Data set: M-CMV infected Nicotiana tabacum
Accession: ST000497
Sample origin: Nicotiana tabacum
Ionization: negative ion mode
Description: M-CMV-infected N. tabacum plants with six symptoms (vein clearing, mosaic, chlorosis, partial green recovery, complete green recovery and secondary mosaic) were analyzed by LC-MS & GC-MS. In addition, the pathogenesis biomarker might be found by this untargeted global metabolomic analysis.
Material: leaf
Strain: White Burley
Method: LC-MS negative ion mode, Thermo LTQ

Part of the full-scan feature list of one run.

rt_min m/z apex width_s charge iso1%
5.24 594.3 2.7e3 4 - -
5.24 657.3 2.0e3 2 - -
5.24 669.5 1.1e3 5 - -
5.24 465.4 1.1e3 11 - -
5.24 543.5 8.0e2 16 - -
5.24 723.5 7.6e2 2 - -
5.25 682.8 1.6e3 7 - -
5.25 557.4 9.8e2 7 - -
5.25 798.4 7.3e2 4 - -
5.25 424.6 6.3e2 5 - -
5.26 818.3 3.7e3 15 - -
5.26 779.0 1.9e3 6 - -
5.26 529.3 1.8e3 3 1 43
5.26 797.6 6.9e2 5 - -
5.26 535.5 6.4e2 5 - -
5.27 651.5 2.2e3 4 - -
5.27 834.4 2.0e3 4 - -
5.27 625.0 1.8e3 3 - -
5.27 678.4 7.4e2 5 - -
5.27 419.5 6.5e2 4 - -
5.27 847.5 3.9e3 7 - -
5.27 144.4 3.4e3 13 - -
5.27 780.7 1.9e3 11 - -
5.27 148.1 1.6e3 49 - -
5.27 362.5 1.3e3 12 - -
5.27 460.2 1.0e3 3 - -
5.27 477.4 9.0e2 6 - -
5.27 752.7 8.8e2 8 - -
5.27 638.6 7.4e2 5 - -
5.27 708.7 7.2e2 4 - -
5.27 418.5 6.6e2 2 - -
5.27 142.2 5.6e2 2 - -
5.28 509.1 2.0e3 2 - -
5.28 449.4 1.3e3 6 - -
5.28 370.5 1.1e3 7 - -
5.28 961.3 9.6e2 4 - -
5.28 435.3 9.0e2 3 - -
5.28 531.3 7.0e2 4 - -
5.28 288.3 6.3e2 3 - -
5.28 519.7 6.1e2 4 - -
5.29 579.3 4.3e3 3 1 32
5.29 233.3 3.1e3 2 - -
5.29 349.3 3.0e3 2 - -
5.29 711.6 2.3e3 2 - -
5.29 726.8 1.6e3 3 - -
5.29 724.8 1.5e3 5 - -
5.29 610.6 1.3e3 3 - -
5.29 731.3 1.2e3 4 - -
5.29 611.4 1.2e3 4 - -
5.29 274.3 1.1e3 6 - -
5.29 607.2 8.1e2 4 - -
5.29 974.5 7.8e2 4 - -
5.30 902.1 4.3e3 2 - -
5.30 300.4 3.0e3 2 - -
5.30 381.2 2.8e3 3 - -
5.30 365.3 2.0e3 3 - -
5.30 628.7 1.9e3 5 - -
5.30 612.7 1.3e3 6 - -
5.30 250.4 4.1e3 5 - -
5.30 675.4 3.1e3 5 1 60
5.30 844.9 2.0e3 5 - -
5.30 383.4 1.5e3 8 - -
5.30 781.6 1.4e3 10 - -
5.30 890.6 8.3e2 4 - -
5.30 261.2 8.0e2 3 - -
5.30 609.4 7.7e2 3 - -
5.31 243.3 4.3e3 4 - -
5.31 398.4 4.1e3 2 - -
5.31 225.2 3.6e3 4 - -
5.31 573.4 3.2e3 7 - -
5.31 237.4 3.1e3 2 - -
5.31 674.6 2.5e3 4 - -
5.31 673.4 2.2e3 3 - -
5.31 526.6 1.6e3 3 - -
5.31 740.7 1.2e3 2 - -
5.31 174.1 9.4e2 13 - -
5.31 927.4 8.2e2 10 - -
5.32 960.4 1.9e3 14 - -
5.32 632.7 1.7e3 3 - -
5.32 467.4 1.4e3 9 - -
5.32 525.5 1.3e3 5 - -
5.32 820.4 9.8e2 22 - -
5.33 596.6 3.3e3 2 - -
5.33 259.2 2.4e3 1 - -
5.33 400.4 1.9e3 8 - -
5.33 491.4 1.4e3 4 1 44
5.33 414.7 1.4e3 4 - -
5.33 336.4 9.9e2 19 - -
5.33 245.2 8.2e2 11 - -
5.33 571.4 7.4e2 10 - -
5.33 539.6 2.9e3 3 - -
5.33 292.5 2.8e3 4 - -
5.33 305.3 2.1e3 3 - -
5.33 419.3 8.8e2 3 - -
5.34 263.3 3.2e3 2 - -
5.34 285.4 2.9e3 8 - -
5.34 541.6 2.8e3 3 - -
5.34 542.6 2.0e3 2 - -
5.34 668.6 1.6e3 2 - -
5.34 599.5 1.3e3 8 - -
5.34 889.2 1.3e3 3 - -
5.34 691.3 1.3e3 3 - -
5.34 930.5 1.1e3 9 - -
5.35 613.5 4.0e3 3 1 59
5.35 413.2 2.8e3 13 - -
5.35 527.5 2.5e3 4 - -
5.35 666.9 2.0e3 6 - -
5.35 669.6 2.0e3 5 - -
5.35 887.2 1.7e3 6 - -
5.35 512.5 1.6e3 4 - -
5.35 746.7 1.6e3 6 - -
5.35 393.7 1.5e3 4 - -
5.35 574.4 1.4e3 7 - -
5.35 324.4 1.4e3 7 - -
5.35 857.9 1.3e3 7 - -
5.35 264.4 1.2e3 5 - -
5.35 850.8 9.6e2 2 - -
5.35 907.1 7.9e2 5 - -
5.36 683.0 4.1e3 3 - -
5.36 323.4 3.3e3 10 - -
5.36 604.6 2.7e3 2 - -
5.36 756.7 2.4e3 5 1 71
5.36 988.3 1.9e3 3 - -
5.36 749.7 1.5e3 5 - -
5.36 622.6 1.4e3 4 - -
5.36 722.7 1.2e3 7 - -
5.36 839.6 9.2e2 6 - -
5.36 707.6 9.2e2 4 - -
5.36 967.6 8.9e2 5 - -
5.37 685.6 3.6e3 4 1 46
5.37 363.3 1.6e3 7 - -
5.37 716.7 1.4e3 5 - -
5.37 755.5 1.3e3 5 - -
5.37 931.8 1.2e3 7 - -
5.37 275.5 1.2e3 2 - -
5.37 803.4 1.1e3 4 - -
5.37 481.5 4.2e3 2 - -
5.37 813.7 3.8e3 6 1 52
5.37 649.2 3.2e3 3 1 63
5.37 805.7 2.6e3 3 - -
5.37 984.3 1.4e3 3 - -
5.37 220.4 1.3e3 4 - -
5.37 867.7 1.2e3 3 - -
5.37 535.5 6.9e2 5 - -
5.38 239.3 3.5e3 4 - -
5.38 701.7 2.9e3 6 - -
5.38 693.6 2.5e3 8 - -
5.38 379.4 2.1e3 2 - -
5.38 384.6 1.9e3 10 - -
5.38 453.5 1.8e3 2 - -
5.38 368.5 1.3e3 8 - -
5.38 420.4 1.2e3 8 - -
5.38 824.7 1.2e3 10 - -
5.38 898.8 1.0e3 3 - -
5.38 471.3 8.2e2 4 - -
5.39 586.4 3.8e3 2 1 45
5.39 929.5 3.6e3 5 - -
5.39 973.2 2.6e3 3 - -
5.39 864.3 2.6e3 2 1 39
5.39 822.7 2.1e3 14 - -
5.39 812.7 1.9e3 3 - -
5.39 356.5 1.8e3 9 - -
5.39 870.7 1.8e3 5 - -
5.39 767.6 1.5e3 5 - -
5.39 904.7 1.4e3 4 1 75
5.39 162.2 1.4e3 23 - -
5.39 136.1 1.3e3 46 - -
5.39 563.6 1.2e3 5 - -
5.39 337.4 4.3e3 3 1 31
5.39 351.4 3.5e3 4 - -
5.39 819.3 2.4e3 20 - -
5.39 766.9 2.3e3 6 - -
5.39 798.7 6.8e2 3 - -
5.40 398.4 2.9e3 2 - -
5.40 698.8 2.8e3 2 - -
5.40 722.9 2.3e3 5 - -
5.40 376.3 2.3e3 4 - -
5.40 497.5 1.9e3 4 - -
5.40 125.1 1.6e3 35 - -
5.40 439.5 1.2e3 13 - -
5.40 553.6 8.5e2 3 - -
5.41 959.4 2.6e3 9 - -
5.41 607.0 1.1e3 4 - -
5.41 643.5 1.1e3 3 - -
5.41 770.7 4.2e3 4 1 41
5.41 441.5 3.2e3 4 - -
5.41 609.3 2.4e3 2 - -
5.41 983.4 2.4e3 8 - -
5.41 520.6 2.2e3 6 - -
5.41 592.5 1.7e3 2 - -
5.41 521.6 1.6e3 6 - -
5.41 924.8 1.5e3 4 - -
5.41 116.1 1.5e3 43 - -
5.41 634.1 1.5e3 5 - -
5.41 391.5 1.1e3 2 - -
5.42 662.8 4.3e3 5 - -
5.42 723.4 4.1e3 4 - -
5.42 778.5 3.5e3 15 - -
5.42 668.9 3.0e3 4 - -
5.42 395.5 2.0e3 4 - -
5.42 772.3 2.0e3 2 - -
5.42 728.7 1.9e3 2 - -
5.42 620.9 1.7e3 4 - -
5.42 465.6 1.3e3 2 - -
5.42 130.1 1.2e3 10 - -
5.43 541.5 3.1e3 2 - -
5.43 457.2 2.5e3 3 - -
5.43 637.0 2.2e3 4 - -
5.43 727.7 2.2e3 2 - -
5.43 817.7 1.7e3 4 - -
5.43 322.4 1.4e3 4 - -
5.43 342.7 1.3e3 2 - -
5.43 365.3 1.3e3 4 - -
5.43 569.7 1.3e3 5 - -
5.43 410.6 1.1e3 4 - -
5.43 944.2 1.0e3 4 - -
5.44 511.5 3.5e3 2 - -
5.44 807.7 3.5e3 7 - -
5.44 434.5 3.5e3 4 - -
5.44 778.6 3.1e3 7 - -
5.44 637.7 3.1e3 4 - -
5.44 673.7 3.0e3 2 - -
5.44 460.7 2.7e3 6 - -
5.44 529.4 2.6e3 5 - -
5.44 956.3 2.5e3 6 - -
5.44 476.6 2.4e3 3 - -
5.44 803.7 2.4e3 3 - -
5.44 516.5 2.2e3 8 - -
5.44 392.5 2.2e3 8 - -
5.44 650.9 2.0e3 4 - -
5.44 394.7 1.8e3 3 - -
5.44 144.1 1.7e3 5 - -
5.44 652.1 1.6e3 3 - -
5.44 635.5 1.6e3 4 - -
5.44 789.0 1.5e3 4 - -
5.44 809.7 1.4e3 7 - -
5.44 816.7 1.2e3 6 - -
5.44 991.8 1.1e3 5 - -
5.44 639.6 1.0e3 5 - -
5.45 407.6 3.5e3 4 - -
5.45 702.0 2.1e3 3 - -
5.45 726.6 1.6e3 6 - -
5.45 120.1 8.8e2 4 - -
5.45 580.5 2.1e3 4 - -
5.45 838.4 1.7e3 6 - -
5.46 429.3 2.3e3 2 - -
5.46 568.8 1.4e3 7 - -
5.46 470.7 1.1e3 5 - -
5.47 400.2 2.9e3 3 - -
5.47 374.6 2.8e3 5 - -
5.47 836.6 2.6e3 8 1 69
5.47 887.1 2.4e3 2 - -
5.47 512.7 2.1e3 5 - -
5.47 632.8 2.1e3 7 - -
5.47 136.0 1.7e3 9 - -
5.47 231.3 1.5e3 5 - -
5.47 585.5 1.2e3 4 - -
5.47 564.5 1.2e3 5 - -
5.47 823.6 3.7e3 3 1 69
5.47 499.4 2.4e3 3 - -
5.47 505.6 1.9e3 4 - -
5.47 633.6 1.7e3 8 - -
5.47 593.8 1.2e3 5 - -
5.48 927.5 3.9e3 10 - -
5.48 664.1 2.9e3 2 - -
5.48 737.7 1.7e3 3 - -
5.48 756.6 1.2e3 4 - -
5.48 985.6 1.1e3 7 - -
5.49 982.4 3.7e3 7 - -
5.49 625.2 2.3e3 4 - -
5.49 841.4 2.2e3 4 - -
5.49 457.5 2.0e3 4 - -
5.49 350.8 1.7e3 4 - -
5.49 995.4 1.2e3 7 - -
5.49 930.5 8.2e2 4 - -
5.50 295.5 3.4e3 2 - -
5.50 613.5 3.3e3 3 - -
5.50 805.6 2.8e3 6 - -
5.50 370.5 2.0e3 3 - -
5.50 816.4 1.2e3 2 - -
5.50 248.4 4.2e3 2 - -
5.50 670.8 3.7e3 3 - -
5.50 981.2 3.5e3 3 - -
5.50 356.4 3.3e3 3 - -
5.50 249.4 2.4e3 8 - -
5.50 932.5 1.5e3 3 - -
5.50 239.2 1.5e3 12 - -
5.50 170.2 1.4e3 20 - -
5.50 971.4 1.3e3 7 - -
5.50 352.4 1.2e3 3 - -
5.50 643.6 1.0e3 3 - -
5.50 813.7 1.0e3 3 - -
5.51 723.6 3.1e3 12 - -
5.51 471.5 2.8e3 2 - -
5.51 884.5 2.1e3 3 - -
5.51 211.2 1.1e3 7 - -
5.51 259.3 7.7e2 3 - -
5.52 637.1 4.3e3 4 - -
5.52 715.7 3.5e3 5 - -
5.52 298.5 2.3e3 7 - -
5.52 398.2 2.2e3 2 - -
5.52 425.5 1.7e3 15 - -
5.52 467.5 1.6e3 3 - -
5.52 769.7 1.5e3 14 - -
5.52 794.7 1.4e3 10 - -
5.52 728.6 1.3e3 5 - -
5.52 563.8 1.1e3 5 - -
5.52 974.0 9.4e2 3 - -
5.53 758.3 3.5e3 4 - -
5.53 829.8 3.4e3 6 - -
5.53 592.7 2.3e3 5 - -
5.53 959.2 2.1e3 2 - -
5.53 104.1 2.0e3 38 - -
5.53 903.5 1.7e3 5 - -
5.53 887.6 1.6e3 5 - -
5.53 883.6 1.5e3 3 - -
5.53 368.6 3.8e3 5 - -
5.53 699.6 3.0e3 6 - -
5.53 523.6 3.0e3 5 1 42
5.53 611.2 2.4e3 2 - -
5.53 703.5 2.2e3 3 - -
5.53 943.3 2.1e3 4 - -
5.53 431.5 1.8e3 3 - -
5.53 439.5 1.5e3 17 - -
5.53 292.5 1.4e3 6 - -
5.53 391.5 1.4e3 8 - -
5.53 435.5 1.3e3 6 - -
5.53 365.2 1.1e3 4 - -
5.54 343.4 4.1e3 15 - -
5.54 638.2 3.8e3 3 - -
5.54 732.7 3.1e3 12 - -
5.54 768.7 3.1e3 5 - -
5.54 392.9 2.9e3 2 - -
5.54 635.3 2.6e3 3 - -
5.54 401.4 2.4e3 2 - -
5.54 538.6 2.2e3 5 - -
5.54 311.0 2.1e3 2 - -
5.54 730.8 2.0e3 6 - -
5.54 443.5 1.8e3 8 - -
5.54 449.6 1.7e3 8 - -
5.54 303.4 1.7e3 3 - -
5.54 264.4 1.7e3 6 - -
5.54 881.0 1.4e3 3 - -
5.54 906.7 1.4e3 9 - -
5.54 631.6 1.4e3 5 - -
5.54 326.3 1.3e3 3 - -
5.54 525.6 1.1e3 9 - -
5.54 221.2 1.1e3 5 - -
5.55 725.7 4.3e3 3 - -
5.55 721.5 4.3e3 5 - -
5.55 355.4 4.2e3 2 - -
5.55 845.6 4.1e3 10 - -
5.55 752.7 3.5e3 2 - -
5.55 639.0 2.7e3 9 - -
5.55 780.5 2.5e3 2 - -
5.55 497.6 2.3e3 4 - -
5.55 931.6 1.9e3 2 - -
5.55 615.5 1.8e3 2 - -
5.55 376.1 1.5e3 4 - -
5.55 884.0 1.4e3 2 - -
5.55 493.6 1.2e3 11 - -
5.55 663.6 3.2e3 3 - -
5.55 552.7 2.4e3 8 - -
5.55 869.8 2.3e3 6 - -
5.55 543.1 1.6e3 4 - -
5.55 802.6 1.5e3 3 - -
5.55 421.7 1.0e3 2 - -
5.55 620.8 1.0e3 4 - -
5.56 817.1 4.3e3 1 - -
5.56 592.2 4.1e3 2 - -
5.56 917.6 3.8e3 3 - -
5.56 865.4 3.0e3 5 - -
5.56 850.4 3.0e3 10 1 44
5.56 891.4 2.4e3 5 - -
5.56 694.8 2.3e3 11 - -
5.56 946.4 2.0e3 2 1 85
5.56 657.9 1.7e3 6 - -
5.56 965.7 1.1e3 4 - -
5.57 818.5 3.2e3 7 - -
5.57 887.2 2.5e3 2 - -
5.57 394.5 2.1e3 6 - -
5.57 809.7 1.9e3 9 - -
5.57 967.6 1.9e3 3 - -
5.57 912.4 1.7e3 5 - -
5.57 480.8 1.7e3 6 - -
5.57 800.9 1.5e3 5 - -
5.57 909.5 1.5e3 5 - -
5.57 114.1 1.3e3 11 - -
5.57 734.7 3.3e3 7 - -
5.57 639.6 3.1e3 2 - -
5.57 370.7 1.7e3 3 - -
5.57 607.4 1.6e3 8 - -
5.57 986.8 1.5e3 4 - -
5.58 864.3 2.7e3 9 - -
5.58 632.9 2.2e3 7 - -
5.58 817.7 2.1e3 5 - -
5.58 650.9 1.9e3 7 - -
5.58 932.2 1.7e3 2 1 72
5.58 593.8 1.2e3 3 - -
5.58 463.5 1.2e3 3 - -
